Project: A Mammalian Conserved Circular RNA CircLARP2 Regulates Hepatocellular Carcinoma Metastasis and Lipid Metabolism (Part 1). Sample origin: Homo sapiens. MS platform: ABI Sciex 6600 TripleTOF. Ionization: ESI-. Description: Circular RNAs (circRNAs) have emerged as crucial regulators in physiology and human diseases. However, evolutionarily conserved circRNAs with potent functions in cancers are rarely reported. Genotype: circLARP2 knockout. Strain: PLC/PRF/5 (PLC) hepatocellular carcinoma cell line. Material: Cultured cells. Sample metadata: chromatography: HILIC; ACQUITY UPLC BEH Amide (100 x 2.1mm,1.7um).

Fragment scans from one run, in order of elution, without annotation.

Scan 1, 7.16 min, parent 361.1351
78.958, 50; 88.039, 50; 113.032, 50; 128.033, 100; 140.022, 50; 146.047, 50; 177.058, 50; 179.068, 50; 225.038, 50; 317.066, 50

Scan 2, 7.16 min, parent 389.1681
59.014, 33; 109.020, 100; 112.039, 33; 115.043, 33; 127.049, 33; 128.035, 67; 129.037, 33; 145.067, 67; 150.094, 33; 181.101, 67; 225.038, 33; 225.093, 67; 307.119, 33

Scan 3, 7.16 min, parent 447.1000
78.959, 21; 96.005, 10; 96.969, 10; 114.023, 10; 130.062, 5; 131.048, 21; 183.119, 5; 225.049, 10; 225.061, 5; 225.091, 5; 228.056, 10; 243.027, 100; 310.119, 5; 328.117, 10; 365.067, 10

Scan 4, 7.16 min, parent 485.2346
78.957, 33; 115.041, 33; 145.062, 33; 224.101, 33; 225.084, 33; 241.016, 33; 242.154, 33; 243.033, 67; 302.970, 33; 321.122, 33; 339.145, 33; 340.158, 67; 352.159, 33; 370.170, 100; 455.209, 33; 467.207, 33; 467.222, 67

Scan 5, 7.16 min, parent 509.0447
78.957, 10; 78.966, 3; 150.978, 3; 170.999, 3; 225.089, 3; 243.025, 100; 243.099, 7; 244.029, 7; 313.110, 3; 313.135, 3; 326.967, 10; 344.969, 23; 370.170, 3; 485.242, 3; 509.039, 3

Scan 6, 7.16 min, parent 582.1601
78.959, 25; 114.053, 25; 179.051, 50; 243.033, 75; 251.072, 25; 281.079, 75; 281.096, 50; 307.009, 25; 318.020, 50; 341.115, 100; 342.099, 25; 344.964, 25; 345.042, 25; 383.128, 50; 385.122, 25; 425.129, 75; 491.141, 25; 582.156, 50

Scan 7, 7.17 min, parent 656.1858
110.983, 100; 179.051, 67; 243.020, 33; 281.086, 33; 341.096, 33; 383.106, 33; 425.135, 33; 443.133, 33; 505.956, 33; 638.964, 33; 656.188, 67

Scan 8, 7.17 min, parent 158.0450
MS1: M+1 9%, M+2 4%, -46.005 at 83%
61.990, 100

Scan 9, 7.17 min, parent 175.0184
59.005, 25; 71.011, 25; 88.042, 100; 89.048, 25; 132.024, 25; 136.939, 25; 138.934, 25

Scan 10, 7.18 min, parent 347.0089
41.994, 11; 74.026, 11; 78.958, 100; 96.962, 11; 116.927, 11; 146.054, 11; 150.980, 11; 154.064, 33; 174.976, 11; 204.966, 22; 243.018, 11; 265.011, 33; 328.973, 22; 328.983, 11; 329.003, 22

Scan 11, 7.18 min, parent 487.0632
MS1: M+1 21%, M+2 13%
78.963, 13; 113.029, 3; 128.035, 3; 166.087, 3; 171.036, 3; 171.058, 3; 196.070, 5; 197.053, 3; 198.082, 3; 211.031, 8; 211.049, 5; 228.069, 5; 241.049, 11; 243.023, 100; 258.063, 5; 258.076, 5; 328.120, 5; 358.133, 20; 388.136, 5; 448.155, 5; 461.164, 5; 478.177, 15

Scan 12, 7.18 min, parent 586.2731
78.956, 7; 96.975, 7; 101.022, 7; 119.030, 15; 119.039, 7; 128.036, 15; 142.045, 7; 146.047, 7; 153.097, 15; 153.111, 7; 160.059, 7; 180.034, 7; 201.101, 7; 243.025, 15; 243.042, 22; 321.193, 22; 346.058, 64; 429.206, 69; 542.239, 15; 558.065, 29; 558.251, 65; 586.276, 100

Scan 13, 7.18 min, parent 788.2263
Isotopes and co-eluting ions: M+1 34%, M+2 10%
78.957, 9; 242.263, 3; 243.027, 100; 243.115, 6; 558.075, 6; 558.244, 6; 586.245, 3; 586.283, 3; 587.280, 3; 666.991, 3; 788.222, 17

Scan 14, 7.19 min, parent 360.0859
100.040, 50; 113.032, 50; 128.033, 50; 143.047, 50; 145.099, 50; 146.045, 100; 158.052, 50; 180.064, 50; 187.014, 100; 210.075, 50; 325.156, 50

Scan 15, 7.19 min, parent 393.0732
59.012, 20; 78.958, 20; 100.043, 20; 114.014, 60; 114.028, 40; 126.022, 20; 146.043, 60; 151.061, 20; 175.026, 20; 177.081, 20; 179.059, 20; 197.067, 100

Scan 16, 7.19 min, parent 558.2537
78.962, 6; 96.971, 6; 115.055, 1; 128.033, 4; 146.045, 6; 184.072, 3; 192.999, 3; 201.093, 6; 211.000, 7; 243.023, 4; 272.950, 3; 290.960, 4; 312.131, 3; 346.050, 50; 347.055, 6; 408.017, 3; 411.202, 3; 429.215, 29; 498.038, 4; 514.242, 3; 540.242, 3; 558.248, 100

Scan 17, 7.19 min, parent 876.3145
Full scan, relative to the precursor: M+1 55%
128.033, 3; 184.074, 3; 192.989, 2; 201.095, 2; 290.086, 3; 346.050, 12; 429.203, 5; 429.227, 2; 558.038, 2; 558.085, 2; 558.254, 20; 558.274, 10; 559.065, 2; 712.906, 2; 858.305, 2; 876.310, 100

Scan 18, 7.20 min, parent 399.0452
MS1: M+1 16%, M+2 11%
78.961, 100; 96.971, 10; 115.000, 5; 118.049, 5; 133.011, 10; 133.018, 5; 152.991, 5; 171.008, 74; 171.076, 16; 214.048, 5; 227.024, 5; 243.022, 10; 284.982, 5; 302.996, 5; 338.075, 5; 344.930, 5; 362.957, 21; 365.075, 5

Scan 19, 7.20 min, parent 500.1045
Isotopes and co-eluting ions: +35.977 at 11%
96.010, 67; 114.058, 33; 128.032, 33; 144.078, 67; 155.045, 67; 162.026, 100; 171.034, 33; 171.045, 33; 179.044, 33; 183.044, 33; 187.018, 33; 202.063, 33; 217.023, 33; 242.077, 67; 289.072, 67; 299.071, 33; 299.088, 33; 305.084, 33; 333.078, 33; 337.078, 67; 342.143, 33; 380.067, 67

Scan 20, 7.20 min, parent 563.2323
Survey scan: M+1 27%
74.028, 3; 148.967, 3; 185.057, 3; 196.074, 6; 202.079, 3; 272.957, 6; 282.062, 6; 299.103, 15; 318.022, 6; 323.016, 6; 342.138, 6; 343.116, 9; 343.126, 6; 384.981, 12; 399.151, 34; 402.994, 6; 443.181, 30; 444.166, 6; 462.181, 9; 501.207, 6; 519.205, 25; 563.228, 100

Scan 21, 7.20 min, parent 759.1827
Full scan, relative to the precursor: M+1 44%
254.085, 4; 272.087, 7; 299.091, 4; 304.059, 18; 306.071, 15; 338.049, 17; 342.135, 4; 376.136, 7; 399.159, 4; 410.120, 4; 420.120, 4; 454.106, 11; 454.127, 4; 486.075, 7; 563.225, 11; 630.115, 4; 663.171, 4; 681.200, 30; 682.209, 4; 715.147, 7; 715.177, 11; 759.172, 100

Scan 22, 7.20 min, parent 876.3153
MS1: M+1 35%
154.065, 1; 243.025, 1; 290.086, 1; 304.061, 1; 306.081, 1; 338.036, 1; 376.125, 1; 424.138, 1; 454.118, 1; 466.150, 1; 486.078, 1; 519.199, 1; 563.248, 1; 631.982, 1; 681.178, 1; 681.233, 1; 715.181, 3; 715.215, 1; 759.148, 2; 759.179, 3; 873.562, 2; 876.310, 100

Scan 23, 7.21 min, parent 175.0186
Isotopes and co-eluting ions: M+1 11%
59.016, 100; 88.043, 50; 89.044, 50

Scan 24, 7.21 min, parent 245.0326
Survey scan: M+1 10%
78.959, 88; 80.966, 45; 88.044, 18; 96.967, 12; 113.071, 100; 114.055, 12; 115.002, 6; 166.979, 6; 185.094, 12

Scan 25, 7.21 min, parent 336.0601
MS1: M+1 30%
78.958, 100; 89.025, 16; 96.962, 16; 96.972, 47; 99.055, 16; 100.043, 16; 124.047, 16; 210.996, 16

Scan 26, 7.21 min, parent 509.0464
78.958, 22; 114.058, 3; 129.040, 3; 154.060, 3; 171.004, 5; 171.076, 5; 175.047, 3; 192.034, 3; 197.055, 3; 242.263, 3; 243.025, 100; 267.095, 3; 293.080, 3; 310.089, 3; 311.087, 13; 312.094, 3; 326.960, 3; 344.977, 43; 353.133, 8; 396.119, 5; 396.138, 8; 440.130, 8

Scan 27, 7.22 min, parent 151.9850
78.959, 100; 122.036, 100

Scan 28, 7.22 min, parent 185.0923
82.028, 100; 111.051, 100; 148.967, 100

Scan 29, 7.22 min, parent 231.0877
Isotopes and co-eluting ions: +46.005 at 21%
61.987, 50; 78.951, 50; 80.967, 50; 88.044, 100; 113.078, 100; 115.065, 50; 187.095, 50

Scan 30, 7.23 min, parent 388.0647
78.957, 29; 102.057, 15; 128.033, 100; 130.086, 15; 139.088, 15; 145.087, 15; 146.042, 15; 154.057, 15; 166.975, 29; 171.137, 15; 180.100, 15; 197.088, 15; 197.130, 15; 209.102, 15; 210.070, 15; 223.101, 15; 228.094, 15; 241.107, 15; 241.120, 15; 243.143, 15; 259.124, 29; 300.044, 44

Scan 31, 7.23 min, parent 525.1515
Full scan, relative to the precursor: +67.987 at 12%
78.952, 25; 78.962, 25; 128.033, 25; 166.969, 25; 241.109, 25; 243.020, 100; 272.101, 25; 300.032, 25; 339.088, 75; 360.936, 25; 378.100, 75; 406.115, 25; 419.173, 25; 450.117, 50; 463.158, 25; 471.014, 25; 507.129, 50

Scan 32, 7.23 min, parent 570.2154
74.022, 8; 143.046, 8; 185.053, 8; 199.074, 8; 220.078, 8; 229.071, 8; 243.020, 16; 259.095, 8; 289.100, 8; 318.022, 8; 349.112, 16; 349.133, 24; 406.146, 8; 420.160, 16; 450.177, 53; 451.158, 8; 480.179, 8; 526.163, 16; 526.182, 32; 526.199, 16; 540.307, 16; 570.216, 100

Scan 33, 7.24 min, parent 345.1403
78.958, 100; 80.963, 31; 88.039, 31; 96.962, 94; 96.975, 16; 99.056, 16; 104.037, 16; 112.038, 16; 116.928, 16; 127.049, 31; 127.056, 31; 128.036, 63; 137.034, 16; 143.048, 31; 155.002, 31; 173.009, 63; 179.046, 31; 180.883, 31; 194.090, 31; 198.088, 31; 214.040, 47; 216.057, 31

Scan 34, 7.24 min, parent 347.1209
78.959, 100; 96.964, 38; 113.033, 19; 127.051, 19; 154.008, 19; 187.079, 19; 188.993, 19; 198.029, 19; 220.963, 19; 264.995, 19; 268.051, 19; 282.072, 19; 310.968, 19; 328.995, 95

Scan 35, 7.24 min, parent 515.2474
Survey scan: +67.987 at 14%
78.956, 15; 115.000, 29; 129.065, 15; 132.034, 29; 158.085, 15; 180.042, 15; 182.087, 15; 200.106, 15; 328.980, 15; 381.227, 15; 398.960, 15; 399.223, 59; 399.240, 59; 400.215, 100; 426.013, 15; 471.230, 29; 471.255, 29; 497.219, 15; 498.028, 15

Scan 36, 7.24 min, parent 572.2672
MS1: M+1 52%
78.958, 20; 114.053, 20; 115.002, 20; 154.060, 20; 237.096, 20; 243.033, 40; 272.080, 20; 273.122, 20; 287.071, 20; 305.084, 20; 327.092, 20; 328.038, 20; 328.988, 20; 399.229, 20; 400.204, 40; 400.232, 40; 408.142, 20; 438.207, 80; 515.242, 60; 537.013, 40; 554.264, 100; 555.247, 40

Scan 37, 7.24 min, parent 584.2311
134.042, 3; 243.027, 10; 318.022, 7; 424.975, 7; 426.184, 3; 464.156, 3; 515.262, 3; 528.199, 3; 540.199, 58; 541.225, 7; 554.254, 3; 566.230, 3; 566.294, 3; 572.261, 14; 573.294, 3; 584.239, 100

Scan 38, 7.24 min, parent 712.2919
306.074, 2; 335.056, 2; 408.000, 2; 461.176, 4; 461.203, 2; 491.194, 9; 540.029, 2; 548.980, 2; 572.258, 2; 584.243, 4; 625.243, 4; 653.056, 2; 664.101, 2; 668.264, 4; 682.132, 27; 682.220, 4; 682.260, 4; 682.300, 7; 683.115, 2; 683.277, 2; 712.290, 100

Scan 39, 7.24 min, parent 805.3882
243.029, 25; 301.028, 25; 447.988, 25; 491.172, 25; 491.200, 25; 540.049, 100; 540.071, 50; 562.038, 75; 641.990, 25; 682.076, 25; 682.117, 50; 682.154, 50; 712.110, 50; 712.125, 25; 712.268, 75; 712.309, 25; 712.350, 50; 713.296, 25; 761.341, 25; 761.372, 75; 788.032, 25

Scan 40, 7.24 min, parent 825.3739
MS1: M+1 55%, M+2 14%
302.994, 2; 321.004, 4; 321.019, 2; 321.051, 2; 321.127, 2; 540.062, 4; 581.237, 4; 582.241, 2; 592.272, 2; 712.316, 4; 737.329, 2; 745.271, 2; 745.301, 2; 781.349, 15; 781.388, 2; 805.332, 4; 805.372, 7; 806.046, 2; 822.783, 4; 825.381, 100

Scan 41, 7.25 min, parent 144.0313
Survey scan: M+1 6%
99.926, 100

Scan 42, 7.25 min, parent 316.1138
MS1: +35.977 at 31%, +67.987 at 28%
41.998, 33; 71.014, 33; 78.959, 67; 88.039, 100; 103.053, 67; 113.033, 33; 115.000, 33; 128.036, 100; 145.062, 67; 170.094, 33; 199.949, 33; 241.009, 33; 241.020, 33; 242.068, 33; 272.052, 33

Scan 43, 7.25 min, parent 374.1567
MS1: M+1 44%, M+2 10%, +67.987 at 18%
41.998, 33; 78.954, 33; 96.955, 100; 102.056, 33; 109.012, 33; 126.902, 33; 128.035, 100; 129.099, 33; 130.083, 33; 131.045, 33; 141.060, 33; 146.043, 67; 166.086, 67; 167.046, 33; 171.150, 33; 210.068, 33; 224.086, 33; 241.057, 33; 259.127, 33

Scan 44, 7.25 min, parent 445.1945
78.956, 44; 96.958, 100; 98.955, 15; 119.031, 15; 180.113, 15; 200.984, 15; 220.888, 15; 222.996, 15; 224.006, 29; 272.127, 15; 414.053, 29; 436.127, 15

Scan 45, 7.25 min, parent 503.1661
78.951, 8; 78.962, 33; 96.960, 100; 97.032, 17; 101.022, 8; 131.046, 8; 161.039, 17; 179.063, 17; 221.068, 8; 226.996, 8; 243.022, 17; 258.944, 8; 258.996, 8; 302.987, 8; 384.981, 17; 445.114, 8; 449.039, 8; 455.197, 8; 467.061, 17; 486.205, 8; 503.168, 8

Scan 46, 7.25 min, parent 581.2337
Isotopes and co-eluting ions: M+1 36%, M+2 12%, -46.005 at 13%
74.023, 14; 78.953, 14; 78.962, 28; 96.960, 42; 96.968, 70; 118.048, 14; 158.918, 14; 171.037, 28; 171.045, 14; 176.935, 14; 215.061, 14; 238.989, 14; 243.020, 14; 271.103, 14; 272.948, 14; 304.059, 14; 318.963, 28; 323.023, 70; 384.975, 42; 402.997, 70; 563.022, 100; 564.026, 28

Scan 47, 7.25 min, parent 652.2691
96.955, 8; 118.057, 8; 192.991, 8; 238.993, 8; 271.108, 8; 323.026, 16; 342.138, 24; 351.066, 8; 384.959, 8; 386.159, 24; 408.003, 8; 462.178, 8; 540.039, 8; 563.008, 8; 563.028, 8; 581.038, 8; 581.241, 16; 608.235, 8; 608.256, 32; 635.240, 8; 650.201, 8; 652.270, 100

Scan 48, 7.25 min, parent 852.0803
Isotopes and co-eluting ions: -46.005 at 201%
96.962, 20; 540.049, 10; 754.313, 10; 830.054, 10; 830.095, 40; 831.111, 10; 852.075, 100

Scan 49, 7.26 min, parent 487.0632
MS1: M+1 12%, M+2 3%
78.958, 19; 243.027, 100

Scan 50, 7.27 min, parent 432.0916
76.967, 3; 78.954, 3; 79.955, 6; 94.980, 5; 96.960, 100; 156.932, 5; 302.996, 3

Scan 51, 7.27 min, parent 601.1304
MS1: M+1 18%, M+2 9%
78.958, 4; 96.960, 100; 158.924, 3; 210.998, 3; 328.043, 3; 346.050, 40; 408.006, 6; 540.049, 9; 558.071, 23

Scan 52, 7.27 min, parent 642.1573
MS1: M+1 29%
78.962, 5; 96.958, 49; 176.944, 2; 272.959, 5; 282.041, 10; 300.044, 3; 323.028, 3; 362.013, 6; 384.987, 23; 402.986, 8; 508.094, 3; 522.030, 2; 563.062, 2; 606.081, 100; 607.071, 4

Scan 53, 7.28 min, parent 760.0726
346.050, 4; 540.055, 18; 558.061, 100; 559.064, 5; 638.012, 3

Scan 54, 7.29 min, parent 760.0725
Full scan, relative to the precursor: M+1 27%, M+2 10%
346.058, 2; 540.049, 25; 558.058, 100; 559.068, 4; 632.201, 6; 632.226, 2; 638.012, 4

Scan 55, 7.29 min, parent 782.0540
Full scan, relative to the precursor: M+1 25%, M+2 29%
346.058, 4; 540.052, 65; 541.061, 4; 558.058, 50; 559.068, 7; 559.081, 4; 562.042, 4; 632.187, 5; 641.990, 5; 660.008, 100; 660.994, 4; 661.016, 4; 661.041, 4; 662.100, 4; 760.178, 4; 782.052, 4

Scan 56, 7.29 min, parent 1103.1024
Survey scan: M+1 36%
522.030, 2; 539.996, 1; 540.049, 14; 541.061, 1; 558.045, 1; 558.078, 2; 632.205, 1; 633.576, 1; 637.994, 1; 638.030, 1; 660.001, 4; 660.019, 2; 756.050, 2; 891.088, 3; 1067.054, 1; 1085.021, 2; 1085.062, 12; 1085.109, 3; 1086.076, 1; 1086.123, 1; 1099.608, 1; 1103.105, 100

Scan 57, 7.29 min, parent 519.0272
78.956, 17; 96.960, 50; 96.971, 17; 158.924, 17; 176.929, 8; 200.938, 100; 211.006, 8; 218.952, 17; 243.025, 8; 260.944, 8; 260.955, 8; 270.969, 8; 282.029, 17; 282.044, 8; 300.025, 8; 300.049, 25; 362.005, 17; 422.023, 25; 422.037, 8; 482.970, 8

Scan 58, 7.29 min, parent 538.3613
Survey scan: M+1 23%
78.961, 28; 96.960, 100; 98.961, 14; 158.922, 14; 192.030, 14; 272.076, 14; 272.950, 14; 305.067, 14; 307.021, 14; 335.985, 14; 346.058, 14; 362.048, 14; 376.073, 14; 440.057, 14; 442.081, 14; 494.054, 14; 519.413, 14; 521.061, 28

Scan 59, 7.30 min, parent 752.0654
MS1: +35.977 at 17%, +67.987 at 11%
192.968, 20; 405.000, 20; 426.022, 60; 540.006, 20; 540.039, 100; 541.055, 20; 596.963, 20; 614.050, 100; 630.231, 20; 632.060, 20; 632.198, 60; 632.212, 40; 632.244, 20; 633.198, 20; 716.072, 20; 734.070, 20; 749.747, 20

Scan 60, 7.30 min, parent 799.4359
96.962, 3; 408.014, 3; 453.086, 5; 453.098, 3; 540.062, 8; 540.078, 3; 541.045, 3; 613.076, 3; 614.057, 5; 663.942, 3; 670.384, 5; 670.402, 3; 675.969, 3; 676.945, 3; 676.978, 8; 677.980, 5; 677.991, 3; 701.256, 3; 701.330, 3; 752.076, 5; 752.126, 3; 799.438, 100

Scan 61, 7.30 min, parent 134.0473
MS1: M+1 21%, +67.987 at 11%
65.011, 50; 107.041, 100; 134.050, 50

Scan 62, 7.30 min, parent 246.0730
42.000, 25; 58.032, 50; 71.012, 50; 71.030, 75; 78.957, 25; 88.038, 75; 98.021, 25; 113.036, 100; 114.016, 25; 115.000, 50; 115.009, 50; 130.064, 50; 131.046, 25; 132.028, 25

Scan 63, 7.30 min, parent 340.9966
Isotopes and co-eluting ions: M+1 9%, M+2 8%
79.956, 2; 96.960, 100
